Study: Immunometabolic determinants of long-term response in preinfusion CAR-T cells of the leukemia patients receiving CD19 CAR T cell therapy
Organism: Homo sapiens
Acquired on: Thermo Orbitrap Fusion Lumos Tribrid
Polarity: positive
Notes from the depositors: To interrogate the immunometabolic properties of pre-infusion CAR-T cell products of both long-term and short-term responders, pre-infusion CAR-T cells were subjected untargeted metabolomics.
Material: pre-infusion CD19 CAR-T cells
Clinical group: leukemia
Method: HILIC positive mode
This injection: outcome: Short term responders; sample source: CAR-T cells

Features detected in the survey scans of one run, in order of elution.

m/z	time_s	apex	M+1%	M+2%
75.0997	77	1.0e6	-	-
288.2534	77	7.0e5	-	-
368.3159	77	1.3e5	-	-
198.1852	77	9.1e4	-	-
136.0868	78	4.1e5	-	-
217.1196	78	2.0e5	-	-
128.1070	78	1.8e5	-	-
229.1195	78	1.7e5	-	-
182.1540	78	1.7e5	-	-
230.1396	78	1.2e5	-	-
241.1192	78	1.2e5	-	-
286.1650	78	1.0e5	-	-
147.0553	78	9.0e4	-	-
114.1106	79	1.0e5	-	-
137.0820	79	3.1e5	-	-
193.1082	79	1.4e5	-	-
114.0742	80	2.9e5	-	-
139.0865	80	2.3e5	-	-
106.0651	80	1.1e5	-	-
206.1397	80	9.2e4	-	-
163.1229	80	9.2e4	-	-
75.0997	81	9.9e5	-	-
165.1022	81	8.7e4	-	-
96.0807	81	1.4e5	-	-
122.1016	81	9.2e4	-	-
126.0549	82	8.9e4	-	-
202.1085	82	6.9e5	-	-
124.0586	82	6.3e5	-	-
214.1437	82	4.9e5	-	-
196.1332	82	2.6e5	-	-
94.0651	82	2.2e5	-	-
380.2642	82	1.7e5	-	-
438.3789	82	1.3e5	-	-
157.9746	82	1.2e5	-	-
192.1020	82	1.1e5	-	-
220.1696	82	1.1e5	-	-
196.0970	83	1.1e5	-	-
217.1046	83	9.9e4	-	-
121.0842	83	9.8e4	-	-
168.1383	83	9.3e4	-	-
